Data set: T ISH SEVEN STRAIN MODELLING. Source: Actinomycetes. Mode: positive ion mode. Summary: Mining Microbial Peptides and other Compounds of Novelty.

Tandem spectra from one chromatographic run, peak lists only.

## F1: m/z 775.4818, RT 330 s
775.4809 100
323.2583 8
324.2599 3
339.2530 3
657.4534 2
321.2452 2
322.2455 1
773.4438 1
136.0746 1
305.2449 1
151.1107 1
177.1136 1
309.1842 1
185.1505 1
303.2330 1
295.2216 1
171.1181 1
226.1197 1
296.2291 1
658.4559 1

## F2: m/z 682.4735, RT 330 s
323.2589 100
339.2536 58
321.2429 56
277.2159 25
324.2622 17
295.2277 15
133.0828 13
143.1095 12
340.2511 11
279.2240 9
296.2290 9
221.1568 9
679.4693 9
121.0991 8
142.9354 7
164.9189 6
393.1989 6
322.2488 6
261.2145 4
95.0506 4
177.1142 4
109.0641 4
131.0906 4
149.1288 4
139.1113 4
611.1960 4
223.1625 4
189.0156 4
168.1066 3
184.0547 3
329.1926 3
107.0814 3
175.0338 3
319.9639 3
347.0367 3
402.0966 3

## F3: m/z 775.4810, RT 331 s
775.4802 100
323.2575 46
657.4518 10
324.2650 8
133.0829 6
309.2854 5
185.1511 5
177.1126 4
773.4392 4
340.2661 3
111.0275 3
102.0557 3
142.9411 2
322.2473 2
367.2848 2
657.2994 2
197.1495 2
772.4603 2
325.2640 2
200.1281 2
666.0469 2
178.1656 2
321.2408 2
143.1133 2
127.1039 2
459.2789 2
771.3920 2
163.1555 2
244.1345 2
161.1344 2
339.2524 2
197.1139 2
271.0827 2
425.1966 2
261.2169 1
279.2419 1

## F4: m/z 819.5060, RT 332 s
819.5089 100
323.2548 55
292.8923 46
324.2549 24
425.1945 16
142.9395 14
441.1598 13
539.1239 12
817.4780 11
305.2441 10
701.4892 10
815.4725 9
274.8836 8
309.2768 7
351.7584 6
306.2497 6
256.8781 6
437.1996 6
702.4764 6
540.1133 5
459.1690 5
721.4877 5
279.2224 5
816.5753 5
240.8799 5
321.2392 5
188.1427 4
622.0452 4
816.4831 4
95.0861 4
688.3435 4
152.0449 4
218.1598 4
142.9173 4
419.1923 4
420.1713 4

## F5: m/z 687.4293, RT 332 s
687.4278 100
323.2571 13
324.2615 5
321.2445 2
305.2468 2
569.4002 1
322.2508 1
309.2769 1
325.2690 1
339.2612 1
341.2627 1
340.2634 1
185.1526 1
684.4081 1
278.2136 1
164.9231 1
589.3482 1
685.4091 1
333.2007 1
375.1895 1

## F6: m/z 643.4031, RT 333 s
643.4017 100
323.2600 20
324.2626 6
309.2775 3
525.3787 3
321.2431 2
325.2703 2
602.0134 2
133.0870 1
142.9409 1
526.3766 1
627.3940 1
531.3212 1
414.0981 1
235.1315 1
279.2224 1
641.3879 1
95.0864 1
349.1727 1
235.0981 1
165.0214 1
197.1518 1
322.2419 1
236.1341 1
540.0004 1
421.1152 1
259.2891 1
243.0603 1
361.2541 1
263.0859 1
264.1117 1
303.2256 1
504.9706 1
213.1095 1
295.2191 1
170.1255 1

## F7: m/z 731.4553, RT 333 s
731.4539 100
323.2576 17
324.2634 7
613.4332 2
309.2785 1
321.2412 1
339.2531 1
261.2287 1
279.2287 1
322.2415 1
340.2489 1
221.1395 1
305.2390 1
282.8360 1
614.4188 1

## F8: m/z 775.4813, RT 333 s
775.4791 100
323.2560 17
324.2582 9
657.4501 2
339.2510 2
340.2555 1
309.2757 1
322.2495 1
321.2468 1
325.2606 1
773.4643 1
306.2439 1
305.2519 1
261.2261 1
133.0856 1
341.2644 1
134.0874 1
280.2363 1
658.4701 1
110.1063 1
268.2622 1
534.2917 1
365.1520 1
331.2708 1
113.0983 1
326.2632 1
387.1306 1
279.2411 1
131.0795 1
149.0921 1
303.2244 1

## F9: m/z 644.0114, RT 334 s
323.2594 100
324.2601 59
644.0132 58
149.1371 45
525.3829 30
321.2488 29
641.3937 22
325.2737 21
423.1962 20
640.3641 18
324.9924 17
351.9596 17
637.9839 17
331.1925 16
401.3014 16
109.1009 15
114.0987 15
603.0479 15
625.3992 15
160.0490 14
376.0551 14
642.3933 14
516.9853 14
205.0420 14
177.1142 13
623.0251 13
413.9939 13
503.2874 13
640.4068 13
343.9692 12
366.1455 12
212.1564 12
517.2918 12
389.2444 12
390.8999 12
136.0020 12

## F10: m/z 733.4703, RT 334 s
733.4712 100
731.4574 27
323.2603 14
324.2580 2
613.4397 2
310.2802 2
303.2350 2
339.2551 1
306.2531 1
190.9622 1
113.1107 1
121.0980 1
404.2368 1
151.0092 1
226.1221 1
230.0851 1
317.1587 1
185.1523 1
320.9206 1
409.1587 1
541.1108 1
502.3143 1
199.0659 1
731.2716 1
500.9331 1
344.9995 1
258.8148 1
673.4385 1

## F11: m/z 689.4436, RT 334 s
689.4458 100
687.4271 14
323.2597 5
324.2660 3
569.4155 2
540.0030 2
456.8129 2
686.4170 2
279.2363 1
149.1303 1
396.2718 1
164.9148 1
197.1134 1
613.3238 1
175.0209 1
123.1129 1
261.2180 1
237.0283 1
527.1208 1
223.1287 1
344.1614 1
659.9808 1
277.1583 1
669.3089 1
230.9836 1
263.1212 1
555.0910 1
109.0996 1
375.1938 1
570.3918 1
558.3367 1
686.1945 1
515.2819 1
258.1710 1
271.9580 1
393.2105 1

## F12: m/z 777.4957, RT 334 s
777.4957 100
775.4821 21
323.2607 8
324.2614 3
176.0623 3
309.2847 2
657.4478 2
774.5181 2
207.0968 2
376.1899 2
255.0540 2
121.0687 2
361.1811 2
208.1472 2
281.0598 2
534.2955 2
692.8848 2
323.0806 2
433.1219 1
245.0074 1
321.2433 1
199.1443 1
221.1551 1
727.3448 1
240.1487 1
173.0925 1
675.5789 1
285.1783 1
330.0107 1
404.9638 1
418.9685 1
534.3825 1
709.3478 1
337.2044 1
564.7311 1
773.4785 1

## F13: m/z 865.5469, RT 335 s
865.5483 100
863.5333 14
323.2565 6
324.2621 6
194.0129 6
863.4495 6
455.9613 6
516.2844 5
714.9833 5
173.0123 5
177.1144 5
635.0350 4
439.2271 4
107.0501 4
653.6388 4
146.1146 4
204.9112 4
335.0097 4
453.2229 4
142.9387 4
309.2859 4
349.0079 4
370.2649 4
240.9271 4
471.1975 4
234.9833 3
369.2521 3
588.9949 3
202.9879 3
825.0018 3
217.1212 3
321.1907 3
553.9558 3
133.0881 3
135.0014 3
262.0464 3

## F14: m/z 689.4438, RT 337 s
689.4443 100
687.4282 23
323.2583 6
569.4137 6
325.2590 3
540.0125 3
142.9431 2
164.9171 2
199.1358 2
247.0468 2
547.3189 2
216.9082 2
310.2772 2
306.2457 2
346.0833 2
251.0774 2
686.4177 1
375.2017 1
560.9931 1
570.3931 1
320.9270 1
107.0789 1
374.9453 1
551.0084 1
241.1918 1
321.0975 1
573.2787 1
267.1404 1
301.2200 1
432.9574 1
324.2573 1
326.2624 1
567.3016 1
116.9934 1
369.2632 1
391.1874 1

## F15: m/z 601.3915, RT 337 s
601.3898 100
599.3759 25
222.8797 9
323.2619 8
164.9196 6
321.2434 6
314.8766 5
485.1335 5
331.2240 5
305.2468 5
325.2538 5
207.0201 5
291.2000 5
387.2049 5
219.0098 5
473.2722 5
229.1441 4
316.9828 4
175.1052 4
285.1313 4
305.1662 4
523.2626 4
470.8548 3
133.0965 3
378.1452 3
199.1323 3
551.2375 3
156.1659 3
188.0119 3
299.0882 3
187.1337 3
243.1241 3
289.1738 3
315.1656 3
234.0764 3
287.1439 3

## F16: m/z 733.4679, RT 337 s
733.4704 100
731.4457 14
323.2556 5
613.4332 2
324.2654 2
310.2836 2
136.0808 2
127.0388 2
110.0638 2
351.2233 2
419.2133 2
292.8375 2
730.4473 2
622.0195 2
141.0903 2
286.9211 1
272.1123 1
369.2190 1
338.8995 1
615.4367 1
376.0311 1
235.0123 1
241.1034 1
354.3068 1
133.9623 1
223.0809 1
248.1664 1
414.1396 1
205.0123 1
211.1396 1
371.2123 1
199.0566 1
537.2590 1
677.0422 1
321.2478 1
322.8659 1

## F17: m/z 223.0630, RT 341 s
207.0345 100
190.9980 47
198.9890 45
165.9905 44
208.0340 43
193.0005 38
137.9683 35
213.0758 31
115.0339 30
132.9606 29
155.9736 29
183.0357 26
156.9819 25
215.9811 25

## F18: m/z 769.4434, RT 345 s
226.1170 100
534.2910 90
309.1795 86
146.1175 50
136.0747 42
535.2925 42
607.3112 39
389.1813 38
115.0864 35
517.2579 25
310.1854 23
398.2870 21
437.2330 16
227.1216 15
198.1244 13
325.1858 13
508.2394 13
536.2966 13
390.1808 13
370.2976 12
311.1843 11
147.1217 11
394.1576 10
344.1725 10
436.2158 10
579.3181 10
229.1234 9
512.3742 9
657.4432 9
513.3707 8
169.1316 8
399.3015 8
372.1562 8
420.2232 8
142.9417 8
589.2948 8

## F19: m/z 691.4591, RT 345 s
691.4581 100
357.1431 3
689.4417 3
199.1319 1
307.2669 1
688.4081 1
325.2676 1
292.8607 1
264.0800 1
355.1884 1
688.4507 1
265.1632 1
178.1172 1
169.0473 1
279.2328 1
177.1565 1
214.1467 1
151.0773 1
187.1130 1
305.1233 1
284.2083 1
425.1629 1
211.0738 1
181.0069 1
520.9957 1
497.9733 1
642.2678 1
689.7451 1
253.0561 1
393.1454 1
575.3561 1
142.9365 1
177.1079 1
319.2265 1
364.2468 1
455.3159 1

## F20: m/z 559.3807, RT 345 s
559.3836 100
557.3976 6
198.1171 5
264.1053 5
340.2258 5
273.1820 5
189.1084 4
302.1800 4
219.0610 4
161.1286 4
333.1700 4
357.1497 4
204.0569 4
339.2210 4
336.2614 4
224.0365 3
398.1715 3
215.1602 3
241.0597 3
368.2035 3
437.1816 3
223.1595 3
267.1147 3
191.1789 3
371.2114 3
195.0831 3
255.0670 3
363.1519 3
494.1641 3

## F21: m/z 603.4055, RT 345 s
603.4006 100
601.3951 16
164.9233 8
142.9345 6
109.0282 5
271.2424 5
215.1246 5
309.2079 5
205.0281 4
459.1666 4
239.1601 4
292.9633 4
319.2312 4
169.1008 4
259.0715 4
341.0401 4
491.1147 4
182.1196 4
226.1174 4
203.0915 4
307.2696 4
600.3832 4
250.8533 3
407.1660 3
467.0549 3
515.0457 3
588.9400 3
481.3575 3
243.2136 3
304.1471 3
223.1205 3
355.0490 3
287.1559 3
343.0943 3
415.2351 3
515.2811 3

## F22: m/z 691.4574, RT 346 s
691.4612 100
689.4451 10
357.1467 8
319.2258 8
323.2564 7
213.1545 6
343.2485 6
131.0704 6
145.0991 5
355.1515 5
210.0767 5
147.0772 5
286.9721 5
331.9482 4
689.1660 4
226.1212 4
325.2741 4
360.0215 4
193.9326 4
407.0633 4
157.1269 4
359.1541 4
521.4093 4
175.0945 4
303.1390 4
305.1556 4
306.2328 4
688.4044 4
563.3380 4
331.2125 4
367.2051 4
619.2528 4
653.6569 4
235.1106 4
458.3062 4
215.1788 4

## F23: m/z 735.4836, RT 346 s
735.4841 100
733.4645 37
142.9395 18
425.1873 10
367.2017 8
216.1302 7
115.0892 7
605.3593 7
625.4529 7
733.3845 6
718.9125 6
116.0654 6
160.0545 6
221.1370 6
319.2180 6
113.0582 6
309.2819 6
226.1185 6
323.2614 6
360.0392 6
732.4650 6
203.1540 5
316.2188 5
163.1478 5
389.2710 5
459.0921 5
426.1510 5
197.0074 5
359.2166 5
180.0610 5
372.9424 5
579.3127 5
613.4257 5
619.3956 5
198.1222 5
382.1201 4

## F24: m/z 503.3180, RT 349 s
503.3186 100
391.1634 7
337.2359 7
127.0344 7
211.0761 7
333.1300 7
375.2043 6
402.6822 6
366.1936 6
321.1142 5
339.1962 5
189.1754 5
212.1355 5
240.9938 5
467.2624 5
194.0125 5
235.1510 5
361.2514 5
324.9720 4
387.1928 4
278.1347 4
412.1853 4
473.2956 4
307.2220 4

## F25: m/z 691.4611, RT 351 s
691.4591 100
688.4371 15
689.4436 7
687.4258 6
337.2309 4
539.9691 3
150.9682 3
339.2578 3
113.0997 3
121.1023 3
242.0301 3
132.0670 3
657.3704 3
295.2304 3
391.1912 3
392.0546 3
621.0955 3
518.3021 3
172.0401 3
278.2173 3
649.4850 3
323.1175 3
179.1051 2
214.1519 2
133.0048 2
183.1389 2
199.1367 2
399.9330 2
435.3132 2
474.1161 2
261.0720 2
161.1361 2
303.2513 2
223.1279 2
381.2029 2
176.1085 2

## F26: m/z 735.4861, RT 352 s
735.4871 100
732.4592 51
733.4734 40
731.4686 16
622.0292 15
213.1435 10
111.0794 8
733.3983 8
142.9329 7
503.0734 7
500.7662 7
330.0787 7
226.1162 6
425.2082 6
142.9492 6
339.2543 6
443.1066 6
509.2336 6
605.3400 6
177.0894 6
197.1331 6
321.2356 6
347.1764 5
657.7595 5
348.2760 5
389.1313 5
215.1735 5
293.1868 5
215.1386 5
279.2255 5
296.9739 5
349.1055 5
475.2012 5
237.0628 5
179.0048 5
323.2750 4

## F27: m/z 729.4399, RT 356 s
729.4377 100
169.1209 6
95.0872 5
323.2605 5
226.1259 4
199.1324 4
313.1827 4
142.9400 4
339.2671 4
508.0680 4
246.9964 3
365.1659 3
207.0805 3
250.1568 3
243.1107 3
470.4567 3
324.2783 3
259.0867 3
243.1625 3
260.8273 3
237.1663 3
408.0095 3
344.1377 3
668.4554 3
463.0490 3
515.7273 3
173.0975 3
523.0284 3
236.0430 3
311.1668 3
670.9834 3
524.1015 3
559.3032 3
613.4191 3

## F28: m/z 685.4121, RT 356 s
685.4117 100
622.0270 10
281.2476 6
182.1074 5
425.2728 5
185.1118 4
268.1192 4
332.9480 4
588.3452 4
119.0489 4
135.1227 3
406.2224 3
644.0150 3
155.0689 3
337.1048 3
199.1334 3
495.3236 3
682.3290 3
204.1212 3
371.1568 3
499.0230 3
247.2215 3
269.8587 3
277.2069 3
638.0153 3
285.1297 3
375.2005 3
391.0555 3
214.0759 3
284.1861 3
584.0375 3
169.0443 3
256.0724 3
325.0670 3
337.2331 3
683.3928 3

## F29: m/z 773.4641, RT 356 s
773.4630 100
323.2555 35
226.1155 19
281.2522 14
337.2390 11
309.1791 11
100.0371 10
771.5105 10
100.9461 9
219.2139 9
231.1008 9
254.2490 8
331.1609 8
753.4840 8
147.0422 8
312.1467 8
146.1214 7
328.1571 7
241.1441 7
268.2663 7
531.9798 7
576.2740 7
229.1396 7
289.1587 7
356.1344 7
338.2392 7
501.2572 7
546.3183 7
225.0430 6
520.3045 6
517.6987 6
152.1527 6
348.1446 6
349.2434 6
771.6287 6
279.2352 6

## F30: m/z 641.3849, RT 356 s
641.3892 100
602.0112 10
224.9625 5
337.2306 5
339.2524 5
639.3597 4
238.1272 4
259.1100 4
281.2569 4
307.2595 4
324.2547 4
225.1491 4
295.2227 4
176.0569 4
338.2561 4
342.2631 4
265.0128 4
357.1896 4
598.3573 4
474.1655 3
145.1018 3
491.2521 3
309.0515 3
320.9915 3
343.1933 3
597.4037 3
435.9796 3
453.1649 3
224.1010 3
243.1579 3
539.1481 3
604.2336 3
125.0906 3
338.2301 3

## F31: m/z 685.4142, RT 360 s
685.4139 100
379.2481 10
373.0603 8
157.1220 8
213.1474 8
341.2727 8
613.3588 8
683.4094 8
683.9022 8
179.1463 7
579.0377 7
540.0101 7
551.2463 6
261.1478 6
171.0700 6
337.2197 6
316.8317 6
338.2256 6
384.2407 6
257.1623 6
493.0212 6
567.0208 6
683.3065 6
285.0170 5

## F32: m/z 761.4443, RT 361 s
226.1181 100
534.2908 98
309.1786 88
146.1168 74
136.0751 65
115.0867 50
535.2966 38
607.3091 32
517.2609 32
389.1806 28
382.2929 26
227.1187 23
310.1813 15
759.4892 14
244.1254 13
231.0949 13
198.1222 12
249.1577 12
394.1621 11
508.2425 11
608.3085 10
437.2315 9
237.1251 9
537.3105 8
312.2014 8
420.2218 8
419.2294 8
496.3839 7
330.1554 7
590.3006 7
250.1603 7
518.2720 7
265.1122 7
229.1275 7
659.4351 6
147.1179 6

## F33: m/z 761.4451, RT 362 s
534.2908 100
226.1179 87
309.1815 78
146.1157 56
136.0753 48
115.0851 31
389.1819 29
607.3095 28
535.3014 26
382.2926 17
198.1241 17
517.2695 12
608.3033 12
376.1500 11
292.1589 11
137.0764 10
227.1202 9
493.2356 8
437.2381 8
518.2808 8
116.0866 7
759.4805 7
718.3242 7
265.1175 7
147.1157 7
589.2993 7
659.4409 7
496.3726 7
102.0499 6
420.2199 6
147.0477 5
119.0480 5
249.1614 5
330.1708 5
247.1096 5
509.2429 5

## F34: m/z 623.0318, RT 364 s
540.0063 100
623.0314 79
477.9889 38
558.0147 29
393.9708 22
475.9920 22
455.9878 17
413.9775 13
415.9712 13
331.9533 12
541.0088 12
351.9601 8
457.9821 7
395.9672 6
289.9432 5
373.9640 5
353.9573 5
333.9490 4
287.9474 4
291.9388 4
559.0179 4
621.4197 4
311.9479 4
269.9356 4
352.9458 4
478.9874 3
329.9590 3
416.9604 3
290.9271 3
245.9363 3
309.9508 3
349.9649 3

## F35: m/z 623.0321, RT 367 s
623.0310 100
540.0051 99
477.9880 36
558.0170 31
393.9700 27
455.9878 23
475.9945 22
415.9721 14
331.9533 14
413.9773 13
541.0085 11
351.9616 8
289.9438 8
457.9841 7
478.9848 5
395.9682 5
559.0200 5
290.9258 5
373.9639 4
353.9541 4
269.9380 4
621.1591 4
287.9466 4
352.9442 4
311.9472 4
125.9906 4
391.9763 4
329.9601 3
274.9322 3

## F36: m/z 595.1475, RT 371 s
577.1324 100
149.0233 95
193.0509 62
578.1443 37
150.0263 12
385.0955 11
386.0962 9
194.0534 8
359.0847 8
323.2612 7
393.2130 7
175.1144 7
314.0388 7
559.4881 6
124.0863 6
175.0396 6
205.1992 6
577.3904 5
508.9963 5
505.2053 5
149.0992 5
295.1652 5
593.2216 5
295.1034 5
367.1889 5
579.1268 5
579.1815 5
289.0894 4
151.0333 4
578.0770 4
267.1188 4
170.0449 4
481.2030 4
297.2424 4
219.0631 4

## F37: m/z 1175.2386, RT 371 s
599.1116 100
600.1262 30
441.1679 10
1167.5707 8
578.1288 8
556.2183 8
394.2660 8
269.2737 7
235.0654 7
838.3566 7
125.0614 7
343.9780 7
1171.5449 7
219.0232 7
972.9727 7
280.8810 6
1078.9435 6
393.2690 6
713.0328 6
580.7934 6
340.1951 5
344.2344 5
1126.0490 5
316.1751 5

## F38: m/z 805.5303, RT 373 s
805.5274 100
226.1185 7
307.2646 6
802.4950 4
803.4180 3
803.5132 3
142.9380 3
326.0926 3
343.1475 3
279.2287 3
397.2973 2
170.0374 2
177.1571 2
261.1790 2
241.1159 2
136.0804 2
133.0130 2
107.0842 2
264.2423 2
219.1530 2
310.1780 2
710.3682 2
276.1178 2
309.2725 2
467.3068 2
221.0912 2
397.1501 2
175.1468 2
310.2812 2
351.2952 2
356.2870 2
171.1151 2
182.0827 2
238.1477 2
324.2636 2
331.0658 2

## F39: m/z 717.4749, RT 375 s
717.4726 100
715.4622 8
308.2668 4
714.4698 4
307.2678 4
164.9232 3
315.1960 3
380.1371 2
518.3164 2
111.0596 2
155.0672 2
341.1444 2
468.2175 2
323.2309 2
437.2322 2
430.1002 2
325.1231 2
177.1088 1
145.0990 1
419.2265 1
715.3795 1
178.0505 1
713.4474 1
204.0659 1
277.0954 1
495.2291 1
671.4279 1
239.0296 1
297.2342 1
185.1603 1
269.0798 1
363.1839 1
137.0380 1
293.2027 1
450.7914 1
410.3014 1

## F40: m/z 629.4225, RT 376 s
629.4276 100
627.4235 10
307.2564 9
626.4050 8
195.1246 6
109.1082 6
119.0835 6
627.3748 5
316.1903 5
230.1562 5
335.2546 5
175.0710 5
272.0932 4
627.3217 4
230.1990 4
333.1313 4
594.3815 4
242.0775 4
345.0144 4
184.9816 4
221.1396 4
415.2608 4
238.9674 3
245.0026 3
331.1902 3
217.1041 3
507.3110 3
353.1920 3
393.1908 3
458.9460 3
624.5625 3
226.9491 3
243.2085 3
